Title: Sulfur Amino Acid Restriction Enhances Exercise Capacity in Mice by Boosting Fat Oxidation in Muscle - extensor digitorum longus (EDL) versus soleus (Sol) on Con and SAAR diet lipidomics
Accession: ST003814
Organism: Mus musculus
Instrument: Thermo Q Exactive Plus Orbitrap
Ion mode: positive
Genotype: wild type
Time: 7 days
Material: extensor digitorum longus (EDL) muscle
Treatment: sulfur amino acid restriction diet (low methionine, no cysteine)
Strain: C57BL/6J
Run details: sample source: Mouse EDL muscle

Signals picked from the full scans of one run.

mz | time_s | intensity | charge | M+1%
752.538 | 1062 | 6.7e4 | - | -
909.715 | 1062 | 6.7e4 | - | -
272.185 | 1062 | 5.9e4 | - | -
378.212 | 1062 | 5.7e4 | - | -
399.358 | 1063 | 7.0e4 | - | -
616.462 | 1063 | 6.4e4 | - | -
652.660 | 1063 | 5.9e4 | - | -
708.028 | 1065 | 6.0e4 | - | -
705.499 | 1066 | 2.0e5 | 1 | 53
806.621 | 1066 | 1.4e5 | 1 | 69
382.170 | 1066 | 9.4e4 | - | -
696.686 | 1066 | 8.7e4 | - | -
792.605 | 1067 | 2.1e5 | 1 | 68
823.506 | 1067 | 1.2e5 | - | -
567.574 | 1067 | 7.0e4 | - | -
418.279 | 1067 | 6.7e4 | - | -
544.509 | 1069 | 1.9e5 | 1 | 35
787.708 | 1069 | 1.5e5 | - | -
851.537 | 1069 | 1.4e5 | - | -
727.565 | 1069 | 9.9e4 | - | -
273.257 | 1069 | 8.0e4 | - | -
488.322 | 1069 | 5.7e4 | - | -
728.587 | 1070 | 9.1e4 | - | -
848.667 | 1070 | 7.5e4 | - | -
360.208 | 1070 | 7.4e4 | - | -
269.099 | 1070 | 7.0e4 | - | -
671.636 | 1070 | 6.2e4 | - | -
284.331 | 1070 | 5.9e4 | - | -
572.525 | 1072 | 8.8e4 | - | -
694.598 | 1072 | 8.4e4 | - | -
596.509 | 1072 | 8.1e4 | - | -
647.643 | 1072 | 7.9e4 | - | -
722.525 | 1072 | 7.2e4 | - | -
484.384 | 1072 | 7.2e4 | - | -
322.318 | 1072 | 6.0e4 | - | -
688.662 | 1072 | 5.9e4 | - | -
880.760 | 1073 | 2.2e5 | 1 | 61
814.670 | 1073 | 1.8e5 | 1 | 61
722.505 | 1073 | 7.9e4 | - | -
520.436 | 1073 | 6.8e4 | - | -
